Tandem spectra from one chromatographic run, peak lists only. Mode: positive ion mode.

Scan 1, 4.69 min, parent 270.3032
270.302 <999>
186.203 <346>
184.188 <36>
187.207 <24>
102.102 <24>
158.171 <18>
105.045 <17>
95.058 <14>

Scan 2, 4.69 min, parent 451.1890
405.155 <999>
423.169 <715>
406.157 <415>
367.175 <385>
421.129 <360>
351.127 <261>
387.144 <245>
369.138 <201>
391.176 <170>
449.282 <163>
424.168 <148>
425.172 <144>
331.152 <135>
383.087 <129>
375.171 <116>
428.178 <116>
365.077 <114>
385.181 <110>

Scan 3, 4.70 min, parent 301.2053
282.267 <999>
252.256 <529>
93.042 <524>
264.254 <499>
105.044 <478>
159.096 <453>
131.061 <414>
117.046 <302>
107.059 <290>
145.079 <275>
143.062 <256>
91.026 <250>
79.025 <242>
119.060 <235>
301.205 <227>
129.045 <222>
147.096 <222>
169.082 <219>

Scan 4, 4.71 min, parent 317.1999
225.026 <999>
119.062 <356>
105.044 <327>
145.080 <264>
207.016 <257>
133.077 <242>
91.026 <233>
226.026 <202>
107.058 <192>
183.098 <183>
173.113 <182>
159.094 <179>
93.041 <164>
95.057 <163>
223.051 <160>
161.074 <158>
149.075 <152>
157.082 <151>

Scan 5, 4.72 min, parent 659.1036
623.124 <999>
424.090 <359>
625.123 <336>
659.106 <297>
624.127 <227>
425.092 <112>
222.002 <109>
341.195 <95>
426.086 <92>
579.131 <88>
380.099 <78>
626.123 <66>

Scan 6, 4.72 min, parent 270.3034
270.303 <999>
186.203 <252>
102.101 <47>
187.206 <47>
133.078 <45>
149.109 <36>
129.049 <35>
191.161 <29>
145.079 <29>
117.047 <28>
158.169 <27>
96.054 <27>
105.042 <25>
131.063 <25>
163.126 <25>
95.057 <25>
135.060 <25>
172.096 <24>

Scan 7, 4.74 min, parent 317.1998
225.027 <999>
119.061 <460>
145.080 <460>
133.079 <450>
157.080 <413>
204.086 <411>
131.062 <404>
159.096 <365>
107.060 <350>
147.093 <344>
105.045 <340>
93.042 <334>
161.076 <323>
79.024 <318>
143.062 <261>
161.111 <261>
183.096 <254>
173.114 <253>

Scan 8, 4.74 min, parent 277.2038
93.042 <999>
91.027 <458>
121.076 <441>
135.093 <398>
107.060 <372>
79.025 <314>
133.078 <270>
119.061 <208>
261.122 <200>
95.059 <179>
81.040 <138>
95.021 <136>
105.042 <130>
147.094 <129>
77.007 <116>
94.045 <97>
173.117 <95>
149.110 <91>

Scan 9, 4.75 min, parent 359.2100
136.038 <999>
359.211 <291>
339.153 <120>
137.043 <97>
357.194 <96>
357.162 <77>
135.056 <72>
316.243 <66>
107.024 <59>
91.027 <41>

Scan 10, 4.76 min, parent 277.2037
93.042 <999>
79.025 <632>
91.026 <468>
107.059 <389>
105.044 <333>
135.094 <309>
121.077 <263>
81.040 <232>
95.058 <191>
119.060 <184>
133.077 <179>
261.123 <136>
147.094 <134>
94.045 <109>
109.075 <104>
260.113 <97>
77.009 <92>
117.046 <84>

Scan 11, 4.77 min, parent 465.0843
405.060 <999>
407.058 <986>
465.085 <940>
135.057 <631>
167.088 <624>
325.131 <541>
107.061 <500>
123.056 <411>
211.094 <307>
125.071 <303>
127.052 <297>
109.038 <283>
141.047 <267>
133.040 <265>
93.042 <226>
385.153 <221>
153.049 <210>
408.065 <198>

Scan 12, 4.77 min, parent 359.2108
136.039 <999>
359.212 <344>
357.138 <146>
316.240 <83>
137.041 <61>
105.043 <55>
339.155 <54>
117.044 <44>
161.078 <44>
143.065 <42>

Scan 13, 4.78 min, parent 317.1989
225.028 <999>
105.044 <751>
119.060 <608>
93.041 <586>
143.064 <512>
145.080 <493>
133.078 <473>
107.059 <446>
187.092 <404>
117.045 <397>
131.061 <371>
135.057 <335>
175.093 <293>
173.111 <290>
144.070 <287>
161.075 <287>
157.079 <284>
177.074 <264>

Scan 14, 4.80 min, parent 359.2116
136.038 <999>
359.212 <322>
357.138 <295>
357.190 <146>
105.044 <135>
316.242 <107>
137.039 <87>
327.124 <77>
95.057 <68>
171.095 <66>
121.075 <61>
255.114 <57>
148.065 <55>
357.255 <55>
159.097 <52>
129.046 <50>
132.909 <49>
147.096 <47>

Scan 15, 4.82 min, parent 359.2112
359.211 <999>
136.038 <378>
105.044 <201>
95.058 <126>
107.061 <83>
158.086 <80>
205.064 <80>
357.251 <80>
183.094 <80>
84.932 <78>
306.231 <70>
156.073 <69>
187.130 <69>
155.064 <68>
357.133 <68>
135.097 <64>
93.040 <62>
109.075 <60>

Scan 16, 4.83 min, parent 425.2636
109.075 <999>
159.059 <246>
105.044 <213>
119.060 <198>
135.057 <188>
143.062 <176>
227.129 <154>
173.073 <140>
150.054 <131>
157.080 <122>
95.021 <114>
179.066 <113>
110.078 <108>
209.116 <101>
127.087 <100>
147.059 <91>
367.178 <87>
121.038 <84>

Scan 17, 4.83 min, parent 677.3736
677.372 <999>
201.052 <443>
621.133 <331>
184.024 <330>
401.087 <277>
585.160 <243>
121.076 <226>
357.097 <225>
157.056 <203>
383.078 <191>
393.074 <191>
385.090 <165>
623.133 <149>
421.068 <120>
622.140 <120>
213.054 <95>
201.015 <87>
586.160 <87>

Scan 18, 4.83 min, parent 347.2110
347.211 <999>
343.166 <237>
325.158 <192>
303.256 <164>
156.014 <163>
130.977 <111>
159.099 <111>
191.124 <103>
169.081 <98>
149.073 <90>
105.044 <89>
81.042 <87>
331.257 <82>
173.110 <79>
185.115 <79>
116.027 <78>
145.075 <77>
223.142 <77>

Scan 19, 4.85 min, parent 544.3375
184.054 <999>
104.080 <252>
544.337 <178>
124.975 <79>
86.068 <54>
526.329 <54>
185.059 <41>

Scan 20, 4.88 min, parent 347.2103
347.211 <999>
105.044 <113>
343.175 <112>
159.096 <104>
345.204 <98>
98.948 <94>
306.166 <90>
91.027 <84>
197.112 <84>
243.114 <79>
133.078 <74>
119.063 <71>
123.057 <68>
128.036 <68>
305.161 <66>
131.065 <65>
212.101 <65>
135.056 <64>

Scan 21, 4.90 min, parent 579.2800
353.257 <999>
354.261 <214>
579.280 <122>
230.978 <116>
248.991 <99>
341.044 <54>

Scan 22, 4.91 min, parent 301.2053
131.063 <999>
145.079 <929>
161.112 <590>
159.096 <577>
119.059 <509>
143.063 <454>
129.047 <450>
173.111 <446>
169.080 <437>
133.078 <430>
91.026 <427>
117.045 <413>
93.042 <412>
155.064 <410>
157.080 <400>
105.043 <334>
107.059 <311>
147.094 <304>

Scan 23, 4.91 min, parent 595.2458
595.246 <999>
592.299 <418>
282.967 <281>
300.979 <253>
331.206 <162>
593.303 <147>
264.956 <120>
313.197 <63>
387.235 <61>
246.945 <57>
535.222 <57>
369.225 <57>
200.991 <54>
375.015 <50>
435.186 <49>
557.218 <47>
295.185 <42>
182.978 <40>

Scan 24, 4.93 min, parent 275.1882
131.062 <999>
145.078 <683>
159.096 <668>
117.046 <483>
105.043 <477>
93.042 <392>
215.163 <376>
91.025 <333>
119.060 <321>
147.096 <292>
133.079 <250>
135.056 <243>
107.059 <207>
109.039 <191>
121.040 <183>
111.017 <172>
173.114 <170>
187.132 <165>

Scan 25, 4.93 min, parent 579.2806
353.257 <999>
577.421 <624>
402.293 <401>
354.257 <192>
230.977 <179>
248.992 <97>
395.268 <88>
579.284 <87>
288.183 <75>
341.039 <74>
403.300 <74>
577.186 <67>
315.181 <66>
461.371 <57>
355.262 <53>
404.299 <53>
358.307 <50>
173.110 <49>

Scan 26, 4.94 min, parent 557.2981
313.265 <999>
239.223 <799>
95.058 <264>
314.265 <258>
475.249 <191>
257.233 <135>
240.227 <124>
109.075 <117>
555.443 <107>
190.983 <85>
352.277 <80>
554.357 <79>
119.058 <77>
476.256 <76>
123.094 <72>
275.249 <70>
71.054 <65>
347.162 <64>

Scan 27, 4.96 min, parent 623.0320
623.032 <999>
540.005 <695>
477.986 <289>
558.015 <222>
393.965 <159>
475.990 <150>
455.983 <136>
413.970 <108>
415.967 <90>
541.007 <84>
331.946 <72>
351.951 <50>
289.931 <43>
457.979 <38>

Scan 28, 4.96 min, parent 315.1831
182.075 <999>
133.078 <256>
167.049 <241>
119.061 <233>
315.183 <206>
105.042 <179>
129.045 <171>
183.077 <158>
143.063 <154>
145.081 <147>
131.063 <146>
117.045 <145>
161.075 <135>
91.026 <113>
93.042 <109>
135.059 <108>
139.053 <107>
95.057 <97>

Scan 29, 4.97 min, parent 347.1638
345.240 <999>
130.977 <510>
156.014 <427>
311.056 <424>
105.044 <416>
155.064 <393>
329.195 <383>
93.041 <381>
345.193 <379>
119.060 <366>
293.041 <337>
344.238 <335>
143.064 <325>
171.096 <323>
148.990 <318>
91.024 <298>
161.077 <291>
219.004 <281>

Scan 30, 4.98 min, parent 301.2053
131.062 <999>
119.060 <649>
105.043 <608>
145.079 <606>
117.045 <496>
159.096 <414>
301.206 <407>
133.077 <402>
173.113 <379>
147.095 <369>
161.112 <323>
91.026 <317>
129.046 <303>
107.059 <285>
171.097 <266>
157.080 <210>
185.113 <199>
93.042 <183>

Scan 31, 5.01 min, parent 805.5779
457.396 <999>
458.399 <272>
420.303 <216>
421.304 <58>
398.320 <54>

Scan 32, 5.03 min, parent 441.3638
115.061 <999>
116.045 <406>
70.034 <188>
406.324 <151>
133.074 <136>
441.364 <117>
405.342 <109>
177.995 <108>
423.352 <82>
371.154 <75>
141.044 <72>
116.063 <70>
149.037 <70>
158.060 <68>
424.340 <65>
113.046 <49>
387.331 <46>
109.076 <43>

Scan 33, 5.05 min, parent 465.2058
419.174 <999>
437.182 <774>
462.234 <647>
401.161 <324>
420.173 <262>
365.135 <230>
435.144 <228>
438.187 <196>
463.236 <186>
383.147 <176>
458.165 <147>
402.160 <96>
397.105 <95>
460.200 <94>
95.058 <86>
440.147 <83>
421.165 <75>
442.187 <74>

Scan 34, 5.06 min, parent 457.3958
457.396 <999>
116.045 <416>
398.320 <343>
158.060 <218>
380.308 <190>
399.323 <81>
352.312 <69>
112.050 <53>
381.313 <49>
70.034 <41>
88.047 <27>
117.049 <27>
159.065 <25>
353.315 <20>
114.029 <18>
354.328 <17>

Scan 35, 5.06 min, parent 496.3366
184.055 <999>
104.080 <265>
496.336 <143>
419.174 <124>
437.183 <97>
124.975 <80>
458.221 <67>
185.058 <56>
475.201 <55>
401.161 <47>
420.176 <45>
438.185 <44>
86.067 <41>

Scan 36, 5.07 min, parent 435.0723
432.363 <999>
433.366 <464>
156.011 <301>
138.000 <145>
295.118 <114>
148.067 <104>
432.265 <90>
109.038 <74>
357.166 <72>
377.042 <65>
213.110 <61>
353.191 <61>
135.055 <57>
375.044 <54>
157.083 <53>
105.044 <52>
371.152 <51>
355.141 <47>

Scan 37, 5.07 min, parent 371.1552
371.154 <999>
105.044 <81>
284.994 <70>
324.285 <70>
181.103 <62>
301.166 <48>
91.027 <47>
332.205 <46>
171.992 <42>
264.259 <38>
161.110 <37>
369.208 <36>
247.084 <34>
143.066 <34>
221.121 <34>
243.926 <33>
181.080 <32>

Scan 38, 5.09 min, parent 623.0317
623.032 <999>
540.004 <760>
477.986 <273>
621.418 <267>
558.015 <225>
475.989 <146>
393.964 <134>
455.983 <122>
413.971 <99>
415.966 <92>
331.945 <81>
541.007 <71>
351.952 <61>
289.932 <47>
457.978 <45>
353.947 <37>

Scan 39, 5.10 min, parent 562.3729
562.374 <999>
104.080 <629>
132.080 <163>
560.366 <72>
457.250 <71>
501.279 <48>
133.081 <47>
371.157 <47>
127.016 <46>
559.131 <40>
560.126 <39>
345.186 <38>
91.024 <31>
523.229 <31>
246.069 <31>
299.149 <30>
384.278 <30>
559.406 <29>

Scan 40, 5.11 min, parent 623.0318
623.032 <999>
540.004 <870>
477.985 <303>
558.015 <264>
475.991 <189>
393.964 <178>
455.983 <151>
413.970 <116>
415.967 <111>
621.420 <92>
541.006 <91>
331.945 <82>
351.951 <62>
289.931 <56>
457.978 <51>
269.925 <36>
478.986 <36>

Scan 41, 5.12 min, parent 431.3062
145.039 <999>
106.023 <670>
280.253 <358>
163.051 <240>
116.009 <225>
146.042 <148>
135.091 <127>
105.043 <118>
395.285 <117>
403.191 <115>
251.225 <114>
326.260 <103>
115.061 <100>
252.253 <96>
233.208 <88>
301.166 <85>
95.057 <85>
281.250 <84>

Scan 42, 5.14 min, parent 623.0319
623.031 <999>
540.004 <777>
477.986 <297>
558.015 <259>
393.964 <174>
475.990 <169>
455.983 <144>
413.971 <112>
541.006 <88>
415.967 <84>
331.944 <74>
351.952 <64>
457.980 <56>
289.931 <47>
353.948 <41>
290.916 <35>
478.984 <35>

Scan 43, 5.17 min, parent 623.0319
623.032 <999>
540.004 <791>
477.986 <307>
558.015 <266>
393.965 <184>
475.990 <178>
455.983 <154>
415.966 <115>
413.971 <112>
331.945 <100>
541.007 <97>
351.951 <74>
289.932 <54>
457.980 <53>
478.986 <38>
395.958 <37>
353.946 <36>
287.937 <36>

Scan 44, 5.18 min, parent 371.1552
371.154 <999>
185.010 <91>
97.011 <77>
284.999 <66>
95.057 <65>
369.345 <64>
156.074 <61>
369.159 <58>
245.097 <56>
131.063 <53>
136.042 <52>
100.944 <47>
109.040 <43>
121.041 <42>
121.080 <42>
337.192 <42>
91.025 <41>
147.095 <40>

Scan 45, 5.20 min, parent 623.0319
623.031 <999>
540.004 <733>
477.986 <287>
558.016 <238>
393.964 <155>
475.989 <154>
455.982 <153>
413.972 <107>
415.965 <94>
541.007 <89>
331.944 <84>
351.951 <57>
289.932 <43>
457.980 <41>
478.987 <35>

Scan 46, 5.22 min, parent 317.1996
317.198 <999>
133.077 <205>
105.045 <205>
119.060 <186>
147.095 <165>
93.042 <156>
159.096 <138>
147.058 <128>
161.075 <126>
177.071 <124>
107.061 <121>
143.064 <116>
173.075 <116>
161.112 <111>
157.081 <105>
131.062 <103>
145.079 <93>
135.057 <93>

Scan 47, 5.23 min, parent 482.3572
104.080 <999>
184.055 <720>
393.289 <629>
482.357 <451>
124.976 <229>
116.045 <216>
86.068 <191>
424.335 <176>
158.061 <134>
377.296 <134>
394.294 <117>
406.325 <92>
425.340 <82>
314.234 <77>
202.103 <75>
185.057 <72>
105.083 <70>
456.301 <69>

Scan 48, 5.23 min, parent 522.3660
184.055 <999>
104.080 <154>
236.135 <104>
86.068 <79>
124.975 <68>
185.058 <59>
504.342 <53>
258.098 <43>

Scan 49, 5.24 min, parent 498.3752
498.376 <999>
236.134 <503>
433.189 <89>
451.197 <66>
480.367 <57>
237.141 <55>
379.155 <41>
415.167 <41>
381.188 <38>
175.129 <36>
345.183 <35>
105.042 <35>
481.369 <35>
238.146 <32>
183.081 <31>
374.261 <29>
133.077 <29>
131.058 <28>

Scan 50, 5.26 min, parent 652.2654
652.265 <999>
650.266 <987>
390.218 <884>
362.222 <617>
302.198 <295>
330.195 <252>
391.223 <212>
448.263 <187>
363.226 <144>
590.245 <91>
592.243 <90>
361.227 <90>
246.169 <73>
449.265 <61>
331.198 <60>
303.202 <52>

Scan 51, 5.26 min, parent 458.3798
398.260 <999>
458.380 <683>
399.263 <327>

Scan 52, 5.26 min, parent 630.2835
224.185 <999>
112.050 <797>
287.120 <718>
280.214 <556>
305.131 <405>
547.361 <272>
330.236 <263>
156.117 <249>
348.247 <219>
143.049 <209>
119.062 <201>
175.092 <193>
193.105 <189>
194.100 <176>
142.100 <165>
317.201 <159>
212.147 <158>
288.122 <151>

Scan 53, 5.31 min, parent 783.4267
783.427 <999>
488.264 <29>
353.128 <15>
781.195 <12>
489.280 <10>
467.308 <10>
781.548 <10>
313.263 <9>
375.182 <8>
385.173 <8>
339.185 <7>
741.363 <7>
149.077 <6>
359.175 <6>
431.276 <6>
691.276 <6>
780.430 <6>
361.228 <6>

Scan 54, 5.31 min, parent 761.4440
296.154 <999>
409.241 <768>
268.158 <400>
135.058 <249>
297.157 <246>
410.246 <169>
269.160 <133>
338.239 <61>
134.072 <60>
633.401 <47>

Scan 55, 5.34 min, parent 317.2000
117.044 <999>
119.061 <893>
91.026 <821>
143.063 <816>
151.091 <787>
133.077 <775>
131.062 <757>
105.044 <727>
169.081 <619>
159.095 <563>
145.079 <559>
141.047 <555>
161.076 <505>
93.042 <464>
129.046 <434>
157.080 <420>
171.097 <341>
183.097 <337>

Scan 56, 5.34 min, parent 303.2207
131.062 <999>
91.026 <952>
145.079 <800>
105.043 <785>
119.060 <770>
117.044 <548>
159.096 <488>
133.078 <446>
93.042 <384>
129.046 <352>
157.080 <337>
143.063 <293>
107.059 <280>
121.076 <242>
187.093 <239>
81.040 <237>
169.081 <226>
303.221 <215>

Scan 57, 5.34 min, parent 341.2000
341.198 <999>
339.182 <90>
119.057 <75>
79.025 <74>
131.063 <73>
105.044 <73>
129.049 <71>
155.066 <69>
91.025 <65>
147.097 <63>
218.042 <63>
173.112 <62>
339.241 <62>
163.058 <62>
183.012 <62>
147.059 <60>
209.110 <59>
105.008 <57>

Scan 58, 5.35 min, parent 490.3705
490.371 <999>
104.081 <752>
132.078 <235>
105.084 <46>

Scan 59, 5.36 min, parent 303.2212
105.044 <999>
131.062 <855>
91.026 <666>
145.080 <631>
119.060 <587>
117.044 <562>
125.036 <486>
133.078 <422>
159.097 <413>
93.042 <342>
129.047 <334>
157.079 <312>
141.048 <279>
107.060 <274>
79.025 <244>
169.084 <244>
95.057 <237>
143.062 <235>

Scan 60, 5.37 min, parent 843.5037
843.504 <999>
730.418 <176>
569.330 <147>
731.422 <92>
570.331 <48>
712.410 <31>
732.422 <28>
713.415 <25>
608.311 <16>
841.555 <15>
841.597 <14>
527.314 <10>
590.298 <10>
840.590 <9>
313.262 <9>
436.237 <8>
447.220 <8>
528.331 <8>

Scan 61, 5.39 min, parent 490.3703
490.371 <999>
313.264 <704>
104.080 <629>
239.223 <257>
132.078 <207>
314.265 <101>
85.073 <83>
240.227 <66>
95.057 <59>
109.076 <59>
257.232 <48>
221.211 <44>
405.189 <38>
123.091 <37>
71.055 <36>
331.275 <33>
99.087 <33>
172.932 <32>

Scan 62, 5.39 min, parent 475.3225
472.416 <999>
413.340 <625>
313.264 <516>
130.062 <407>
433.186 <381>
451.199 <381>
473.420 <344>
172.078 <341>
449.157 <301>
131.065 <249>
239.220 <229>
442.382 <226>
127.014 <207>
85.001 <169>
397.167 <162>
379.152 <161>
236.135 <152>
314.271 <147>

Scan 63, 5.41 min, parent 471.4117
471.411 <999>
130.063 <589>
412.336 <523>
172.077 <330>
413.340 <209>
394.325 <193>
112.051 <72>
395.329 <49>
131.065 <45>
113.033 <44>
128.046 <37>
88.010 <35>
433.186 <34>
131.047 <34>
236.134 <31>
442.383 <28>
105.044 <24>
334.305 <24>

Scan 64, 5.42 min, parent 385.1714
385.171 <999>
105.042 <67>
91.025 <66>
383.264 <52>
98.954 <48>
325.204 <45>
233.079 <43>
157.077 <34>
182.073 <33>
83.031 <31>
228.973 <29>
103.027 <28>
342.210 <27>
120.943 <27>
331.204 <27>
253.079 <26>
225.029 <26>
367.182 <24>

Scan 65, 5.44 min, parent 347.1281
347.127 <999>
225.148 <874>
185.114 <663>
183.098 <630>
267.197 <528>
169.081 <490>
211.132 <462>
159.096 <387>
157.080 <375>
197.114 <373>
131.062 <312>
143.064 <280>
145.078 <234>
155.065 <232>
199.129 <178>
212.138 <177>
226.153 <172>
119.061 <164>

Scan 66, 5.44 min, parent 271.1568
155.064 <999>
169.081 <859>
141.047 <763>
129.046 <544>
211.131 <422>
183.098 <381>
117.045 <367>
143.063 <346>
131.062 <338>
154.056 <300>
167.066 <260>
128.038 <227>
142.053 <217>
91.026 <215>
157.080 <214>
170.086 <174>
168.074 <171>
145.078 <164>

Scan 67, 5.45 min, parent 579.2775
309.106 <999>
327.117 <543>
310.109 <217>
328.121 <101>

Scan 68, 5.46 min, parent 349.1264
349.125 <999>
225.148 <984>
347.128 <717>
183.097 <703>
185.114 <680>
169.081 <615>
267.198 <478>
211.132 <466>
157.079 <461>
143.063 <440>
159.095 <435>
171.096 <376>
155.064 <371>
197.114 <360>
131.062 <293>
212.137 <249>
198.121 <247>
145.078 <231>

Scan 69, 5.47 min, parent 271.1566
155.064 <999>
169.081 <981>
141.047 <893>
129.046 <585>
91.025 <429>
131.062 <423>
143.064 <407>
211.132 <333>
157.080 <332>
154.056 <318>
153.049 <297>
183.098 <289>
117.045 <285>
128.038 <285>
142.054 <233>
145.079 <211>
156.069 <188>
115.028 <171>

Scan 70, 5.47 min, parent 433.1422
211.110 <999>
223.013 <220>
187.034 <168>
180.065 <137>
123.056 <131>
225.010 <122>
212.112 <115>
127.007 <66>
365.137 <64>
159.036 <62>
151.053 <48>
154.047 <41>
189.031 <41>

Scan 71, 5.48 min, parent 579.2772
576.388 <999>
577.393 <397>
309.107 <314>
331.208 <229>
327.115 <196>
380.309 <132>
515.317 <116>
295.187 <105>
311.126 <77>
576.329 <74>
310.102 <74>
328.120 <73>
313.200 <70>
293.042 <69>
385.169 <64>
98.946 <59>
301.129 <55>
345.125 <47>

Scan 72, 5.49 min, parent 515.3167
515.316 <999>
104.080 <202>
132.078 <53>
353.258 <12>
105.084 <10>
86.068 <8>

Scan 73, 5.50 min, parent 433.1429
211.110 <999>
187.034 <278>
223.013 <199>
123.056 <182>
430.316 <150>
180.066 <140>
225.013 <100>
151.055 <68>
159.036 <67>
212.114 <67>
213.110 <62>
431.271 <55>
386.142 <49>
127.007 <44>
157.080 <41>

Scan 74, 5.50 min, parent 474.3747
236.135 <999>
474.373 <990>
313.262 <240>
456.363 <135>
237.139 <107>
144.081 <77>
314.268 <71>
472.405 <67>
457.366 <51>
239.222 <50>
100.996 <47>
85.073 <46>
412.334 <45>
97.001 <41>

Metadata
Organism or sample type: Rivulariaceae (cyanobacteria)
Mass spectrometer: maXis
Extract: crude extract
Method: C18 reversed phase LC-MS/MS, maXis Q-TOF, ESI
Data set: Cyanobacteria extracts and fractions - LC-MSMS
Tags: Rivulariaceae, Cyanobacteria
